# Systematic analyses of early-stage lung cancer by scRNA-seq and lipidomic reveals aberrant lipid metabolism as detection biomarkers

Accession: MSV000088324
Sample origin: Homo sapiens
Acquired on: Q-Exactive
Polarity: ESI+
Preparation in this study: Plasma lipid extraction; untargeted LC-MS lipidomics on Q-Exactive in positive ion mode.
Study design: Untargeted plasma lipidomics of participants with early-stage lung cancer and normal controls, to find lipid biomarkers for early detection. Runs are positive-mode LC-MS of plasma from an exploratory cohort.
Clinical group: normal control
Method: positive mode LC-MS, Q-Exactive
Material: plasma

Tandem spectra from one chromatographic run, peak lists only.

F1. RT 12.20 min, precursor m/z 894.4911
```
894.4969, 6
185.0776, 9
184.0739, 100
125.0000, 11
91.9332, 7
86.0973, 19
```

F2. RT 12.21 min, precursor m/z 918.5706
```
918.5784, 13
185.0771, 3
184.0737, 100
125.0002, 11
86.0971, 20
```

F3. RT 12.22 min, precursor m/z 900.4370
```
900.4377, 7
185.0774, 4
184.0737, 100
125.0002, 10
86.0972, 21
```

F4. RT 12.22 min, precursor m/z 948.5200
```
948.5300, 9
185.0773, 5
184.0736, 100
125.0001, 12
86.0971, 19
```

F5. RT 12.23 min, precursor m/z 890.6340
```
833.5905, 5
832.5870, 14
185.0772, 4
184.0737, 100
125.0002, 10
86.0972, 17
```

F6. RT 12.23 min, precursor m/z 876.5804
```
876.5891, 8
185.0774, 3
184.0737, 100
125.0003, 11
86.0972, 19
```

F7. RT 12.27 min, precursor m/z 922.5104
```
185.0773, 5
184.0737, 100
125.0002, 12
86.0972, 21
```

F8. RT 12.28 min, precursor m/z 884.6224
```
827.5764, 4
826.5734, 13
185.0774, 4
184.0738, 100
125.0003, 9
86.0972, 16
```

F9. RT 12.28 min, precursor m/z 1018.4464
```
185.0776, 7
184.0737, 100
125.0002, 16
86.0971, 22
71.0737, 3
```

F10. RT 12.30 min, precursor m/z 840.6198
```
783.5734, 5
782.5707, 15
185.0774, 3
184.0737, 100
125.0001, 8
86.0971, 15
60.0817, 3
```

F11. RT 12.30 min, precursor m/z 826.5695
```
826.5745, 12
185.0779, 3
184.0737, 100
125.0002, 9
86.0971, 17
60.0816, 3
```

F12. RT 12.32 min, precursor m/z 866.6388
```
809.5897, 5
808.5862, 14
185.0775, 3
184.0737, 100
125.0002, 9
86.0971, 19
```

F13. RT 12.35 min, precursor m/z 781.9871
```
184.0737, 100
125.0002, 10
86.0972, 18
60.0817, 3
```

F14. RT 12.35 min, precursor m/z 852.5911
```
852.5910, 9
185.0776, 4
184.0737, 100
125.0003, 11
86.0972, 18
60.0817, 3
```

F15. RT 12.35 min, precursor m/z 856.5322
```
784.5845, 3
185.0774, 4
184.0737, 100
125.0002, 10
86.0972, 19
60.0817, 3
```

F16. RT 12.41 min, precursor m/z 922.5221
```
922.5271, 13
185.0772, 3
184.0736, 100
125.0002, 11
86.0972, 20
```

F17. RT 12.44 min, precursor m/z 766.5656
```
766.5709, 7
625.5144, 4
185.0779, 4
184.0737, 100
125.0002, 11
91.9327, 5
86.0972, 18
60.0817, 5
```

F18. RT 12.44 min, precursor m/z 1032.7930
```
1032.7924, 50
565.9869, 3
312.3001, 14
311.2950, 100
184.0744, 15
91.9316, 4
89.0605, 4
85.1021, 4
```

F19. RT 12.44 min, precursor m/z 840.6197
```
783.5738, 4
782.5696, 14
184.0737, 100
125.0002, 9
86.0972, 15
60.0816, 3
```

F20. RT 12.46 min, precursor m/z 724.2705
```
479.1018, 15
417.0872, 27
347.0966, 14
286.0817, 16
285.0797, 100
285.0115, 29
268.9788, 8
243.0536, 19
241.0746, 16
227.0226, 8
225.0435, 21
223.0642, 20
215.0891, 47
211.0610, 53
169.0349, 23
167.0555, 18
153.0731, 22
95.0168, 22
93.0374, 95
91.0581, 8
77.0061, 14
75.0269, 77
```

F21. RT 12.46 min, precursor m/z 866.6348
```
809.5891, 6
808.5860, 15
185.0775, 3
184.0737, 100
125.0002, 9
86.0972, 17
60.0816, 3
```

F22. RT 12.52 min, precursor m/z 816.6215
```
759.5750, 6
758.5709, 18
184.0737, 100
125.0002, 10
86.0972, 18
60.0816, 3
```

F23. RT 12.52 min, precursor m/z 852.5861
```
852.5932, 4
185.0775, 5
184.0737, 100
125.0003, 12
91.9304, 3
86.0972, 21
60.0816, 3
```

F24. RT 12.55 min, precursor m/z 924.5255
```
924.5241, 12
185.0773, 5
184.0737, 100
125.0002, 12
86.0972, 19
```

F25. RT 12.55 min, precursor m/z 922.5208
```
922.5274, 13
185.0775, 3
184.0737, 100
125.0003, 12
86.0972, 20
```

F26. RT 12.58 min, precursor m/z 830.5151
```
185.0772, 3
184.0737, 100
146.9819, 3
125.0002, 11
86.0971, 22
60.0817, 4
```

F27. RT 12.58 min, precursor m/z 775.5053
```
185.0775, 7
184.0738, 100
125.0003, 11
86.0972, 18
60.0817, 3
```

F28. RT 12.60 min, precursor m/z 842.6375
```
785.5895, 5
784.5856, 14
185.0773, 3
184.0737, 100
125.0002, 8
86.0971, 16
```

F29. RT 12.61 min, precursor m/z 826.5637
```
185.0774, 9
184.0737, 100
125.0002, 12
86.0971, 17
60.0816, 4
```

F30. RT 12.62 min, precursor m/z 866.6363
```
809.5887, 6
808.5861, 14
185.0776, 3
184.0738, 100
125.0002, 9
86.0972, 16
```

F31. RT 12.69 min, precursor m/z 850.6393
```
793.5904, 4
792.5914, 12
185.0772, 3
184.0738, 100
125.0003, 10
86.0972, 16
60.0817, 3
```

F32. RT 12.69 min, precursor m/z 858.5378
```
858.5492, 5
185.0773, 6
184.0738, 100
125.0003, 10
86.0972, 20
60.0817, 4
```

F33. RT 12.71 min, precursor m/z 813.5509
```
186.0781, 7
185.0773, 16
184.0737, 100
125.0002, 11
104.1076, 4
87.1004, 3
86.0972, 21
60.0817, 4
```

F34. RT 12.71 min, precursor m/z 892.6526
```
835.6053, 5
834.6024, 14
185.0771, 4
184.0737, 100
125.0002, 10
86.0972, 18
```

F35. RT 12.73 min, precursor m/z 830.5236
```
830.5269, 7
772.5883, 5
185.0772, 4
184.0737, 100
125.0002, 11
86.0972, 20
60.0817, 3
```

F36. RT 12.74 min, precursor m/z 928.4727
```
928.4729, 10
185.0774, 5
184.0738, 100
125.0003, 12
86.0972, 19
```

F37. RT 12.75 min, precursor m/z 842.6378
```
785.5903, 4
784.5862, 15
185.0776, 3
184.0737, 100
125.0003, 9
86.0972, 17
60.0817, 3
```

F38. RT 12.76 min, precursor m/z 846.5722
```
544.3401, 4
185.0774, 7
184.0738, 100
125.0002, 11
86.0972, 21
60.0816, 4
```

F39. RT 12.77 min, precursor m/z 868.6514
```
811.6047, 5
810.6020, 15
184.0737, 100
125.0002, 9
86.0972, 17
```

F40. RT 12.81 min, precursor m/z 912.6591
```
855.6071, 5
854.6049, 16
185.0772, 3
184.0737, 100
125.0002, 9
86.0971, 17
```

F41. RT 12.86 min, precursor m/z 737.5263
```
186.0781, 15
185.0773, 27
184.0737, 100
125.0002, 12
104.1076, 4
87.1004, 5
86.0971, 21
60.0816, 4
```

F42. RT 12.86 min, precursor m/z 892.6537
```
835.6050, 7
834.6022, 18
185.0775, 4
184.0738, 100
125.0003, 9
86.0972, 18
```

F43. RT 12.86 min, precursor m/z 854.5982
```
854.6068, 9
185.0773, 5
184.0738, 100
125.0003, 10
86.0972, 17
60.0817, 3
```

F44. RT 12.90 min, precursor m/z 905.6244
```
887.6014, 8
185.0768, 6
184.0738, 100
125.0002, 12
104.1077, 4
91.9325, 4
86.0972, 21
```

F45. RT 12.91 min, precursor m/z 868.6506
```
811.6045, 6
810.6024, 16
184.0738, 100
125.0003, 8
86.0972, 15
```

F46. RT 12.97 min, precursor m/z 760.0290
```
184.0736, 100
125.0002, 10
86.0972, 17
60.0817, 3
```

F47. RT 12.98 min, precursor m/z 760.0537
```
184.0737, 100
125.0002, 10
86.0972, 17
60.0817, 3
```

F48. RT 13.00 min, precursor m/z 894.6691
```
837.6225, 6
836.6179, 16
185.0774, 3
184.0737, 100
125.0002, 11
86.0971, 18
```

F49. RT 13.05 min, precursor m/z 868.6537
```
811.6033, 5
810.6017, 15
185.0772, 4
184.0737, 100
125.0003, 9
86.0972, 17
```

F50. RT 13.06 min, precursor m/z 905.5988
```
888.6030, 5
887.6022, 14
886.5991, 4
185.0777, 8
184.0738, 100
125.0002, 12
104.1076, 4
91.9329, 4
86.0972, 20
```

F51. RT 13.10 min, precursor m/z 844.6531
```
787.6057, 6
786.6022, 16
184.0737, 100
125.0002, 8
86.0972, 16
```

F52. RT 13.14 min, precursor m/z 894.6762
```
837.6212, 6
836.6176, 17
184.0737, 100
125.0003, 10
86.0972, 17
```

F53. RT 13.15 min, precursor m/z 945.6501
```
184.0738, 100
125.0003, 12
86.0972, 20
```

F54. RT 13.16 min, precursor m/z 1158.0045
```
496.5457, 9
495.5705, 50
494.5671, 100
184.0738, 6
91.9313, 10
```

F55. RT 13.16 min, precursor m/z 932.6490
```
185.0772, 5
184.0738, 100
125.0001, 13
86.0972, 17
```

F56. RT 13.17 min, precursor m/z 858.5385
```
185.0775, 3
184.0737, 100
146.9819, 7
125.0002, 11
86.0972, 23
60.0817, 3
```

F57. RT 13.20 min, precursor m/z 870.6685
```
813.6218, 6
812.6173, 16
185.0775, 3
184.0737, 100
125.0002, 8
86.0972, 16
```

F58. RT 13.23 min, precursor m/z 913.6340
```
185.0771, 4
184.0737, 100
125.0002, 11
104.1074, 4
86.0972, 18
```

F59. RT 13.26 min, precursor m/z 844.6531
```
787.6062, 5
786.6017, 15
184.0737, 100
125.0002, 8
86.0972, 16
60.0817, 3
```

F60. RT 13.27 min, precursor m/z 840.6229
```
782.5710, 3
186.0785, 4
185.0773, 13
184.0738, 100
125.0002, 11
104.1076, 4
86.0972, 20
60.0817, 4
```
